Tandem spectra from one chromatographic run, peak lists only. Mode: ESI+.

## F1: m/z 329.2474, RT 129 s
329.2478:28 270.2396:3 235.1680:48 235.1429:3 220.1232:11 218.1075:7 205.0967:7 181.9747:2 179.1039:9 174.9918:4 167.0365:2 154.0884:2 149.0217:100 59.0618:5

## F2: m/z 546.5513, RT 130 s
544.6168:2 536.3716:26 519.4006:2 508.3769:43 501.3968:2 491.2253:9 487.2785:100 438.3760:16 435.1599:4 421.3523:10 379.0982:5 378.0983:2 341.3050:33 239.1487:6 184.0732:5 146.9806:31 86.0953:2

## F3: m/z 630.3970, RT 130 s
546.3515:100 536.3710:3 508.3782:6 487.2787:36 438.3767:2 341.3034:15 146.9805:5

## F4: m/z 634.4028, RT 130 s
634.3999:9 630.5073:13 630.4443:3 630.3784:28 574.4188:2 546.3535:100 536.3694:4 531.2805:5 508.3785:6 487.2802:32 341.3075:12 102.1268:2

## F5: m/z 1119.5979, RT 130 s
1119.6045:3 672.5272:100 655.4963:2 634.4586:6 630.3782:3 589.3276:45 546.3536:14 487.2809:3 459.2815:23 177.1116:3 133.0856:2

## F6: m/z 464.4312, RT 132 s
446.3092:2 428.3733:100 394.3510:14 393.3286:2 386.3991:11 377.3261:28 375.3162:2 369.3021:4 310.3112:4 292.3018:3 195.1219:18 171.1364:7 88.1131:3

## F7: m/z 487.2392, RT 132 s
487.2376:38 464.4433:2 464.3658:6 464.3144:29 452.3826:2 446.2984:4 429.3398:3 428.3720:100 411.3308:2 394.3513:16 386.3996:11 377.3264:23 375.3216:2 369.3008:5 310.3162:4 292.3011:9 281.0706:9 235.1075:12 217.0995:7 195.1225:10 171.1351:11 151.0525:5

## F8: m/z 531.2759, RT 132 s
531.2761:100 506.3617:3 506.2439:5 489.2185:23 487.3627:2 487.2386:2 472.3016:2 433.1554:14 428.3750:3 411.1798:7 397.2015:9 377.0921:25 321.0292:11 307.1184:4 279.1228:1 263.1284:5 243.1025:2 237.1635:1 235.1483:3 147.0201:1 133.0645:10 119.0856:46

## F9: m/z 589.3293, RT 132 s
589.3286:100 587.4529:1 531.3836:1 531.2773:15 489.2196:1 433.1569:1 411.1823:1 397.2029:1 377.0906:1 307.1199:1 263.1285:1 119.0855:1 59.0627:13

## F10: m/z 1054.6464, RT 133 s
1054.6459:11 716.5523:100 628.4987:34 589.3287:8 524.3705:48 503.3038:20 415.2545:7 184.0731:2 177.1110:3 133.0844:2

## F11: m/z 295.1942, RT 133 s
295.1940:100 285.3054:6 285.2428:28 285.2163:5 285.1674:14 285.1320:32 253.2137:5 243.1197:6 225.2210:5 225.1141:5 203.1167:8 173.0422:5 171.1139:8 163.1461:4 162.1009:8 161.1054:9 147.1197:5 133.0649:19 119.0827:4 72.9604:3 59.0547:4 56.9658:22

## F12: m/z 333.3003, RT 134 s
331.2146:10 313.2031:12 301.2119:35 301.1408:100

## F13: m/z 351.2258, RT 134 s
351.2289:14 346.1944:2 334.3033:9 333.2193:5 331.2201:10 328.1841:2 313.2074:15 301.2129:29 301.1421:100 152.1000:14 151.0961:33 89.0594:5

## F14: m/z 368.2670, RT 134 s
351.3533:3 351.3241:8 351.2318:34 351.1794:2 346.1867:3 336.2129:2 334.3124:14 333.2816:4 333.1711:2 331.2129:10 327.2273:2 313.2072:18 310.1767:2 301.2129:40 301.1425:100 285.2922:3 152.0987:15 151.0954:28 101.0599:9 88.1093:2 87.0435:3 59.0544:3

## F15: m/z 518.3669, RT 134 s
501.3987:4 483.3778:5 459.2886:3 459.2450:8 441.3125:3 417.3344:3 417.2794:2 417.2489:5 399.3089:100 399.2431:3 381.3034:13 357.2230:3 351.2360:3 313.2736:3 301.2133:4 301.1418:8 159.0649:11

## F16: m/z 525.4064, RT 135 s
523.7059:4 507.3656:36 506.3652:6 342.3094:4 341.3056:3 258.1109:2 185.0759:21 184.0728:100 124.9993:5 105.1101:4 104.1069:12 86.0972:2

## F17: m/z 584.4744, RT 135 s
584.4753:100 567.4498:5 526.3792:21 525.3771:99 507.3656:17 371.2285:31 342.3106:4 185.0759:13 184.0735:45 177.1106:5 133.0854:10 124.9986:2 89.0600:3

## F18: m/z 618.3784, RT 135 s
618.3792:18 615.5079:3 584.4756:100 576.4590:3 575.4631:3 567.4501:4 557.4478:4 526.3819:22 525.3737:37 507.3659:4 371.2282:22 339.2481:6 337.2310:3 88.1130:4

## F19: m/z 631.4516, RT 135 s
631.4449:8 618.4824:84 618.3812:6 617.4776:100 584.4802:20 546.3565:4 526.3806:5 525.3765:7 487.2777:2 371.2305:3

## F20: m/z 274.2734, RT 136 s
274.2728:100 173.1325:4 173.1223:12 57.0735:4 57.0687:7

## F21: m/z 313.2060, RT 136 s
313.2069:9 274.2744:37 239.1484:2 205.0854:19 173.1303:7 163.1103:3 154.1167:3 149.0237:100 91.0549:61

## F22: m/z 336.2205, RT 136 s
331.2336:18 331.2156:25 313.2437:3 313.2093:60 313.1697:4 313.1424:17 313.1209:3 295.2018:2 274.2749:30 274.1707:8 205.0835:20 151.0985:7 149.0230:100 115.0734:3

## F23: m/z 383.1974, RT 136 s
383.1987:68 355.2826:100 355.2201:4 336.2231:3 331.2161:24 327.2178:2 323.1747:2 313.2047:41 313.1452:4 301.1408:6 295.1915:5 211.0507:3 149.0246:3 147.1161:3 119.0841:5 83.0508:3

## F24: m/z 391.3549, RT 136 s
391.3548:12 383.3332:39 383.1983:100 355.2812:83 355.2182:3 353.1945:3 331.2166:24 323.1773:3 313.2385:3 313.2082:29 301.1386:7 279.1636:3 274.2770:3 267.1135:3 215.0862:3 211.0541:4 167.0329:12 149.0229:76 147.1172:3 147.0788:4 59.0627:11 57.0719:3

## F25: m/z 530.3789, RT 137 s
530.3792:100 482.4031:2 482.3275:11 471.3067:30 427.2816:2 391.3557:2 391.2948:2 383.3328:3 383.2741:1 383.2000:11 355.2816:8 341.3049:31 331.2185:2 331.1489:2 313.2068:3 283.1755:1 274.2761:2 235.1490:2 179.0306:1 161.0180:1 149.0224:3 104.1079:4

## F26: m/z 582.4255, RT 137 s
582.4269:14 530.3813:11 524.3720:100 506.3627:6 471.3083:5 341.3067:2 184.0731:11

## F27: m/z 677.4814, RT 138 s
677.4805:33 633.4565:100 595.4971:9 577.4848:14 573.4205:9 573.3448:2 559.4727:7 524.3748:11

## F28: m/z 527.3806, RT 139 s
527.3805:100 522.3635:2 509.3710:6 492.3456:51 475.3838:2 475.2991:2 433.2707:3 363.1769:1 187.0808:2 186.0774:7 185.0752:6 184.0721:11 105.1108:1 104.1064:2

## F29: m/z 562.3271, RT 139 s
562.3274:26 546.3536:49 503.2507:4 487.2806:100 443.2530:3 341.3052:13 146.9810:4

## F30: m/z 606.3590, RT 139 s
562.3246:80 546.3509:57 503.2547:13 487.2779:100 443.2533:3 341.3080:7

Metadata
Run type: pooled QC
Method: QTOF positive mode
Data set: Metabolomics Workbench ST000681 - GNPS - Retinal tissue knockout to study efflux of cholesterol (AGCA1/G1 double KO - TY and LysM cre)
